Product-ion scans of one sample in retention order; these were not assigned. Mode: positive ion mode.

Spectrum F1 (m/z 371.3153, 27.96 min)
57.0171/12;72.9850/73;75.0190/14;90.9251/71;100.9751/13;
111.0340/34;128.9920/36;129.9300/18;149.0071/24;186.9720/16;
285.0520/39;286.0570/15;287.0461/100;300.9370/16;303.1360/15;
355.0740/19;355.4030/18;357.1471/36

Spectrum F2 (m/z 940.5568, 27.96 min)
86.0570/27;184.0260/28;220.9420/14;242.1081/57;250.1240/14;
284.1370/19;285.9100/36;309.2390/17;313.1511/21;396.2071/16;
412.7260/16;447.0830/27;500.8090/16;502.9360/15;506.1440/17;
506.4680/39;554.3610/100;769.0050/15

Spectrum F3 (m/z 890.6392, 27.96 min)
85.9721/10;125.1481/5;184.0401/100;252.1511/5;264.1551/57;
282.2541/6;330.1991/4;493.1831/5;502.1660/5;506.4280/8;
612.8250/5;614.5860/4;622.7450/5;629.4150/4;630.6920/20;
746.5180/5;792.7770/23;890.6470/7

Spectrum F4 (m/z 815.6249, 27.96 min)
86.0660/5;184.0170/100;185.0141/36;186.0430/21

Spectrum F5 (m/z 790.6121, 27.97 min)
184.0870/100;185.0130/27;186.0641/19;187.0460/4;607.6070/4;
649.5710/3;731.5710/7

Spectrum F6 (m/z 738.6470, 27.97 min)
86.0860/7;146.9270/5;184.0390/100;185.0950/24;186.1120/9;
280.3110/4;313.1950/4;337.2880/4;363.3440/34;378.2400/8;
599.5590/20;681.4510/8

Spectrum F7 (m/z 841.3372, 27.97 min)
86.1110/6;184.0771/100;185.0840/35;186.0981/25;314.3160/5

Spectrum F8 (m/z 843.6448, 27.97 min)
83.0681/4;86.0120/17;125.1240/4;146.9170/11;183.9810/100;
184.9800/36;186.0150/35;186.9100/9;187.2281/4;629.5540/6;
638.7350/3;660.5870/29;661.1071/4;663.6880/8;716.5020/6;
775.5131/4;784.5031/24

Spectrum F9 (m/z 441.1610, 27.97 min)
56.9670/9;69.0170/7;81.0700/11;95.0580/9;99.0981/100;
111.0700/8;158.9670/19;180.9781/10;247.2370/6;265.1870/7;
328.0620/19;329.0121/31;352.0570/25;356.9960/12;381.2621/21;
384.0730/8;385.2040/57;398.9580/8

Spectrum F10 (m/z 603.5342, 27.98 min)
67.0130/52;68.9961/34;71.0301/34;81.0090/100;83.1131/35;
85.0710/28;93.1150/16;95.0960/93;109.1011/58;111.0260/26;
121.0750/26;135.1380/19;137.0721/14;147.0250/11;262.2560/14;
263.3000/34;265.2751/12;267.2730/26

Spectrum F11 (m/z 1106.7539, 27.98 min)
262.2390/100;280.3170/11;584.5920/10;602.6740/22

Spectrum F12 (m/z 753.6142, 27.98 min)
184.0710/100;185.0450/27;186.0880/11;570.6140/10

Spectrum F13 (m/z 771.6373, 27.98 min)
184.0130/100;185.0271/12;630.6461/13

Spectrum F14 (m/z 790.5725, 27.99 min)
86.0681/6;184.0450/100;185.0600/30;186.1210/17;187.1461/4;
264.2400/4;315.3560/4;316.2660/4;607.4850/5;731.5670/9;
790.5720/9

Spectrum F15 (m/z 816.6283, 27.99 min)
86.0371/9;146.9891/7;184.1320/100;185.0760/32;186.0880/29;
186.9691/5;633.5640/11;757.5540/22

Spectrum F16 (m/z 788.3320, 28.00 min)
184.0741/100;185.0500/31;186.0621/18;314.3030/7;315.3481/13

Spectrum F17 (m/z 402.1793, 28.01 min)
72.9771/18;99.0690/43;148.9400/28;149.8930/15;167.0051/20;
168.0461/18;171.1800/17;221.1290/41;222.1221/58;225.0031/98;
225.9521/100;228.0740/15;239.0680/57;240.1060/65;295.0290/27;
296.0290/97;300.0681/47;314.1270/15

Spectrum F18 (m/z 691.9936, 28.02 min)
383.7770/14;384.8051/21;425.6971/25;426.9510/17;440.8671/14;
441.6940/11;467.8080/18;468.9250/17;482.7310/10;483.6770/9;
509.9810/39;510.8650/19;511.2030/10;524.8771/64;551.9550/100;
556.8380/9;583.9921/24;633.9100/34

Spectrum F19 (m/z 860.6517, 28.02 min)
86.0761/17;146.9630/28;184.0840/80;283.9601/4;478.3950/4;
502.3380/5;517.2910/4;655.6221/16;677.6021/100;801.5770/26;
860.6511/18

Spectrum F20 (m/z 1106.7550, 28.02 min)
236.1651/6;237.2710/6;250.2520/8;262.0331/10;263.0000/11;
263.3290/100;264.0940/7;527.9520/6;585.5530/8;603.3441/7;
603.6810/24;604.6671/18;625.5150/11;667.6981/7;760.5910/11;
796.7130/8;838.6901/7;1090.8191/10

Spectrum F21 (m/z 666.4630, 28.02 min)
83.0320/5;146.8471/5;184.0670/6;329.2220/6;440.3430/5;
441.1810/13;442.0760/7;496.0790/16;496.4380/6;497.3200/72;
498.3670/70;542.3420/32;542.6891/20;552.2341/7;553.4380/44;
554.4440/100;609.4211/24;610.4561/58

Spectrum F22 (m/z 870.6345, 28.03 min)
81.0010/7;86.0930/23;95.0790/9;97.0801/3;146.9021/15;
184.0761/31;267.8890/3;502.3100/4;553.2320/3;665.5740/20;
687.6511/61;688.2740/3;811.6180/100

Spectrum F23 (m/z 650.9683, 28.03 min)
354.8380/27;358.9711/15;382.9380/8;397.8281/8;400.9321/8;
424.8070/23;428.7921/8;429.3331/8;439.6781/11;466.7100/31;
481.9400/13;508.9081/21;509.2090/11;523.8651/13;551.0380/100;
551.6411/8;582.8940/13;632.9230/8

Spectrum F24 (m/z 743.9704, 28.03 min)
184.1561/100;185.0320/10;354.9621/12;384.7300/11;399.8450/11;
412.9360/18;454.9500/13;469.5690/19;470.0230/13;496.9650/31;
511.2641/10;511.9060/56;526.0250/14;539.0340/69;578.8200/10;
603.5430/10;620.9210/72;743.9661/31

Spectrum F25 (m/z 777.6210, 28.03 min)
95.0531/4;146.9980/19;184.0690/100;185.0681/24;186.0791/7;
317.1001/5;385.2371/16;386.2540/12;392.3530/9;393.3360/6;
512.8770/6;572.5861/9;593.6210/5;594.6171/21;653.5590/19;
718.5910/16;760.2390/7;777.6250/20

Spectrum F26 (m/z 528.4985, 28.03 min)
57.0730/6;59.0490/8;69.0380/5;71.0170/9;81.0950/5;
86.0520/52;87.1210/8;102.0940/100;104.0601/27;107.0780/6;
124.9760/12;135.0850/6;159.0350/5;180.9140/11;184.0260/43;
457.1330/5;469.1730/14;472.2780/8

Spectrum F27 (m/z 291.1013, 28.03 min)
57.0641/61;74.1040/52;81.0950/54;84.9840/29;105.0431/100;
111.1420/23;121.0560/58;122.0371/41;123.1630/51;148.8970/28;
169.0841/29;173.0170/31;197.8640/46;213.8841/26;246.3060/26;
249.9911/46;274.1680/31;277.8351/34

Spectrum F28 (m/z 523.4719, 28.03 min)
56.9861/4;68.9870/4;71.0330/13;81.0480/7;83.0871/5;
85.0910/3;86.1151/11;95.0751/8;104.0640/80;105.0890/17;
109.1171/5;110.1410/4;111.0711/3;123.1171/5;184.0121/100;
185.0730/26;507.3720/26

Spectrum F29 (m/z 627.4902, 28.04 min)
67.0441/10;81.0670/14;83.0660/7;85.0841/10;91.0170/9;
93.0880/9;95.0971/17;97.0881/10;105.1200/8;109.0311/12;
119.1581/9;133.1020/8;203.1870/11;239.1030/8;341.3200/74;
459.3080/12;515.4091/100;571.4800/57

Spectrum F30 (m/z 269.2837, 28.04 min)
57.0201/12;68.9920/11;70.9570/6;81.0410/6;82.9730/7;
84.9720/4;97.0591/6;99.0670/100;109.0660/4;110.9200/4;
123.0521/3;125.0631/4;213.1080/5

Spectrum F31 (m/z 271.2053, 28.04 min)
54.9300/33;57.0290/99;70.9940/59;88.0591/44;95.0460/61;
97.0500/37;107.0710/33;109.1470/55;129.9100/43;142.0401/100;
147.1091/47;158.8780/40;172.9520/37;197.0520/62;211.1130/34;
215.0990/42;229.1130/61;253.1270/60

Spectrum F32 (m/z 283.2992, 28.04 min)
54.9291/11;88.0930/37;142.0271/100

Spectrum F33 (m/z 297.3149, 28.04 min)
54.9720/15;56.9910/30;69.0220/15;71.0420/11;72.9281/25;
81.0861/13;82.9850/15;91.0250/21;92.9350/12;97.0950/11;
224.9850/39;225.8990/15;226.2220/9;227.0120/100;229.0320/18;
279.1141/9;280.9660/8;282.8680/8

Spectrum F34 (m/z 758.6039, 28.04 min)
183.9410/100

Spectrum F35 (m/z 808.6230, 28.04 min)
146.9601/10;184.1481/100;603.6070/8;625.5970/23;749.5660/11;
808.6220/12

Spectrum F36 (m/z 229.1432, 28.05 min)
54.9450/10;56.9700/7;66.9361/3;69.0080/17;73.0780/4;
83.0700/7;88.1000/9;89.0961/3;100.0831/100;105.1430/7;
108.0960/10;108.9310/6;114.0830/15;115.0840/8;133.1561/3;
144.9110/3;151.0260/10;201.0870/4

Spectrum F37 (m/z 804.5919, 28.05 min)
86.1211/11;146.9480/19;184.0800/21;313.2721/5;387.2780/8;
495.3150/12;551.3641/14;599.6020/9;607.4321/12;621.5480/100;
663.5980/7;745.4570/33

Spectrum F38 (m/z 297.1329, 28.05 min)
54.9671/30;57.0260/19;68.9911/11;72.9720/28;74.9570/8;
80.9940/16;83.0840/15;91.0380/24;93.0030/10;95.0841/10;
96.9581/12;225.0390/36;225.8871/12;226.2460/9;227.0101/100;
229.0090/18;281.0560/9;283.0280/16

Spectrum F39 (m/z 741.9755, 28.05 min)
86.1051/6;124.9390/3;184.0580/100;185.0080/4;411.8181/8;
426.8690/4;453.7510/6;468.6631/4;495.7630/5;510.7411/4;
524.9560/5;537.6420/7;538.0380/11;619.7451/13;620.0720/5

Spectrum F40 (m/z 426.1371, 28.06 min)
56.9880/9;67.0220/9;71.0800/10;95.0301/6;100.9280/11;
113.0100/5;184.0641/6;228.9971/76;231.0081/12;271.0270/100;
289.1380/10;320.1060/5;348.8190/6;349.1960/27;355.8311/47;
383.7520/17;385.2931/4;391.1770/4

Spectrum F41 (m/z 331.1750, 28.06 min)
54.9750/10;56.9400/10;71.0350/6;72.9710/12;80.9820/10;
83.0521/11;91.0610/5;95.0270/11;99.0161/100;107.9990/11;
109.0361/6;116.9750/12;149.0280/8;176.8491/5;215.1161/6;
228.9480/20;271.0620/27;313.3040/7

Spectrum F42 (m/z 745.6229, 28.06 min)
86.0891/4;184.0580/100;185.0350/13;604.6210/13

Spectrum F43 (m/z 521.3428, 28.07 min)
69.0021/4;70.9160/4;96.9891/4;101.9940/11;104.1060/52;
105.1080/15;184.1130/100;185.0170/31;227.1170/4;264.2270/16;
265.1950/10;282.2960/6;284.7650/9;299.0011/4;301.0520/6;
465.3990/8;484.9360/4;503.3240/24

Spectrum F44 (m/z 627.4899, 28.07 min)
66.8880/5;71.0300/4;81.0741/7;85.0920/5;91.0400/7;
95.0541/10;97.1131/6;109.0750/5;133.0250/5;264.2940/8;
341.2831/20;342.3270/20;459.2560/5;460.3200/11;515.3770/27;
516.4811/100;571.4680/5;572.4481/55

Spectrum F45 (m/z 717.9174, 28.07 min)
184.0630/100;385.8630/4;386.6811/7;400.6900/4;428.6980/8;
429.1671/4;443.7370/5;470.8480/8;485.9440/6;512.9691/14;
516.8561/5;523.8000/8;537.9330/6;544.9370/4;565.8651/4;
580.8530/8;593.7701/7;608.0790/6

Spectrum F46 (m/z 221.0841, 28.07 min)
57.0350/7;73.0250/35;74.0050/5;74.9741/11;91.0291/31;
92.0271/5;93.0870/15;94.9560/4;107.0510/5;121.1130/6;
135.1080/4;139.0631/4;148.9630/100;163.0360/3;177.0621/8;
181.0801/4;208.9910/15

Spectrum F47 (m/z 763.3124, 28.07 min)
184.1080/100;185.0591/39;186.0600/22;187.0641/3;286.2180/6

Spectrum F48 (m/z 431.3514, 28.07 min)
56.9341/21;72.9150/23;80.9800/11;83.0030/14;85.1221/16;
133.0900/17;148.8551/11;150.9521/21;164.9630/36;166.0721/24;
167.0641/100;203.1541/14;207.0940/14;217.2350/12;361.0620/52;
375.1641/11;403.3830/14;413.3450/14

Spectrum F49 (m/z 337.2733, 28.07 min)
54.9541/33;56.9640/80;66.8920/68;68.9360/53;81.1001/100;
83.0451/56;93.0870/32;97.0700/59;109.0660/56;123.0201/42;
135.0990/30;137.0680/30;149.1531/25;161.0661/33;221.1020/53;
239.2750/36;249.2571/61;277.2060/43

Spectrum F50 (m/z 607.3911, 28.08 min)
383.1130/5;439.2430/24;495.2780/100;551.3650/42

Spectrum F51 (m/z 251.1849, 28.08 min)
57.0840/60;59.0261/89;59.9600/42;96.0460/15;101.0350/54;
138.1570/13;148.9731/30;149.9380/19;152.1091/29;162.9321/18;
179.0260/15;196.0390/84;205.8810/20;206.9821/14;224.0321/29;
234.0280/27;235.0420/100;236.1960/13

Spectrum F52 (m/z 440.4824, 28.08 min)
57.0121/9;71.0411/5;85.0070/5;97.0411/4;111.1520/3;
327.0400/36;327.9951/69;340.2580/10;370.8260/10;383.1180/17;
384.2520/100;398.6890/5

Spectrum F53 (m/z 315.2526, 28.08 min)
55.0391/29;56.9540/53;71.1020/38;81.0960/29;91.0120/42;
92.0740/34;92.9770/20;97.0420/20;111.1000/20;121.1500/58;
139.1360/100;149.0621/37;150.9810/17;159.1071/19;185.0930/29;
202.9931/81;226.0820/31;226.9850/23

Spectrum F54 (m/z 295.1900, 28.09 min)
57.0351/6;72.9921/23;91.0461/22;225.0880/100;226.9660/17

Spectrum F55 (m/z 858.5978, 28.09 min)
86.1221/21;146.9540/18;184.0351/88;185.0610/11;282.0100/4;
283.8880/4;653.5031/11;653.9120/4;675.6410/100;799.5060/32;
799.9241/6

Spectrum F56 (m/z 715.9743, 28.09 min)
384.8250/100;399.7640/19;400.8420/15;425.7570/15;426.8311/89;
441.8281/36;468.8980/88;483.8451/36;510.9651/91;514.8571/33;
515.6910/16;542.7191/18;543.0200/14;563.8621/18;564.9410/26;
578.9620/63;591.9000/19;605.9470/59

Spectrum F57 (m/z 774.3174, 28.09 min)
86.1220/9;146.9931/16;184.0491/100;185.0311/19;186.1020/10;
314.3581/5;315.3500/22;316.3401/25;385.2711/20;392.3390/7;
511.0080/8;571.5970/11;579.0200/4;592.5941/5;593.5590/22;
652.6011/6;717.6440/16;733.5160/7

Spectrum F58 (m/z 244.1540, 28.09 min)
54.9131/92;72.9690/27;83.0400/100;84.9080/8;95.0211/4;
111.9021/6;114.1030/4;129.9181/6;132.0001/6;141.9400/3;
157.9171/9;159.8770/26;170.0341/8;188.0181/6;198.0990/4;
213.8620/5;216.0700/13;226.0180/4

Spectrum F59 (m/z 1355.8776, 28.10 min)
97.0570/8;126.0260/13;204.0800/11;300.3551/17;408.2341/6;
566.8090/8;583.5890/8;609.5420/8;630.0881/10;648.3361/16;
648.7371/100;662.8491/10;666.6661/25;667.9741/13;796.6530/7;
802.7521/9;926.6821/10;1050.7321/7

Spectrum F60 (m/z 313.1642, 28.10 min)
54.9380/3;56.9680/17;71.0960/8;81.0540/4;83.0640/3;
85.1111/5;91.1021/100;95.1151/5;98.9950/10;148.9810/47;
225.0150/5

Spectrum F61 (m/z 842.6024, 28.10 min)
71.0640/4;86.0830/13;146.9081/10;184.1021/100;185.1571/24;
186.0950/28;186.9981/9;241.0901/4;268.1550/4;278.0600/3;
329.1260/4;637.6580/3;659.1990/4;659.5750/38;660.0590/5;
662.6120/16;770.8150/4;783.5760/43

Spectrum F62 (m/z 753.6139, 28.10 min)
81.0201/5;86.0010/10;146.9400/20;184.0110/100;185.1110/5;
360.2341/5;361.2040/9;362.1530/17;387.3800/11;388.2591/7;
552.3671/4;568.5001/19;605.4920/11;610.5690/5;627.5560/20;
692.5750/15;751.5220/27;751.9340/6

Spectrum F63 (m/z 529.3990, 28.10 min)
86.0550/6;104.1350/73;184.0741/100;511.3570/15

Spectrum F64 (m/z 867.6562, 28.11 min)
184.0480/100;185.0560/29;186.0210/16;782.6430/4

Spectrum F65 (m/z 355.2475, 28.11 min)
57.0150/22;71.0180/5;72.9741/66;85.0630/4;91.0581/61;
95.0921/6;97.1260/4;109.1390/6;123.1550/5;147.1931/5;
148.9940/4;151.0730/4;249.1750/18;267.1551/13;268.9660/19;
277.0240/4;285.0391/100;337.3230/4

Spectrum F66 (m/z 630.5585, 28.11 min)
81.0530/5;86.1031/8;92.9861/4;95.1150/8;109.1470/4;
121.1240/3;184.0030/100;262.2180/21;264.1660/15;341.2711/12;
342.2940/10;518.3740/4

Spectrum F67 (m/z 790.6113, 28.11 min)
86.0240/4;184.0981/55;185.0380/19;186.0681/9;313.9531/3;
314.3630/100;732.6160/5;774.3330/23

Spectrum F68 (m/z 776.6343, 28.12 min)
146.9280/10;184.0630/100;184.9980/21;186.0981/16;315.3791/9;
316.3210/9;385.2880/13;392.2980/4;571.5911/7;593.5530/15;
635.5610/5;717.5621/8;733.5190/9;776.6310/20

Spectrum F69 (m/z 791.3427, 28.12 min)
86.0900/6;146.8990/3;184.0690/100;262.2910/5;315.3061/29;
651.5980/6;733.5651/7;775.3541/10

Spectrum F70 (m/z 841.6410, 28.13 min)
86.0991/6;125.0450/3;184.0491/100;185.1411/43;186.1060/22

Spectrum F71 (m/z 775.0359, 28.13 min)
86.0421/5;184.0621/100;185.0660/27;186.0300/10;314.3240/30;
315.3101/52

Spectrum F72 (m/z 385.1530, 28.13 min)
73.0591/19;91.0120/28;149.0071/40;166.9140/22;168.9941/15;
221.0930/28;222.0661/13;223.1600/22;225.0420/76;226.0440/36;
226.9870/100;238.9720/39;240.0970/15;241.1100/36;297.0880/26;
299.0580/22;301.0470/51;331.1420/19

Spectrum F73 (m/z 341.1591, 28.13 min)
54.9310/19;66.9660/4;69.0501/8;70.9770/16;72.9301/52;
81.0281/12;83.0820/7;85.0900/9;91.0280/100;95.1001/12;
97.0590/9;98.9960/96;109.0090/8;123.0681/8;135.1500/4;
225.0551/5;323.1770/8;325.0091/25

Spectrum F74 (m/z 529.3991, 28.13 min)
86.0150/7;103.1291/3;105.1090/22;183.9991/100;185.0690/38;
257.9150/4;285.1870/5;347.0610/3;369.2921/12;400.7641/3;
474.2671/4;495.5440/4;512.2680/9;512.6100/12

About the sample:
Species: Homo sapiens
Instrument: Orbitrap Eclipse
Material: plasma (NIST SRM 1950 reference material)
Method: MS/MS in quadrupole linear ion trap
Title: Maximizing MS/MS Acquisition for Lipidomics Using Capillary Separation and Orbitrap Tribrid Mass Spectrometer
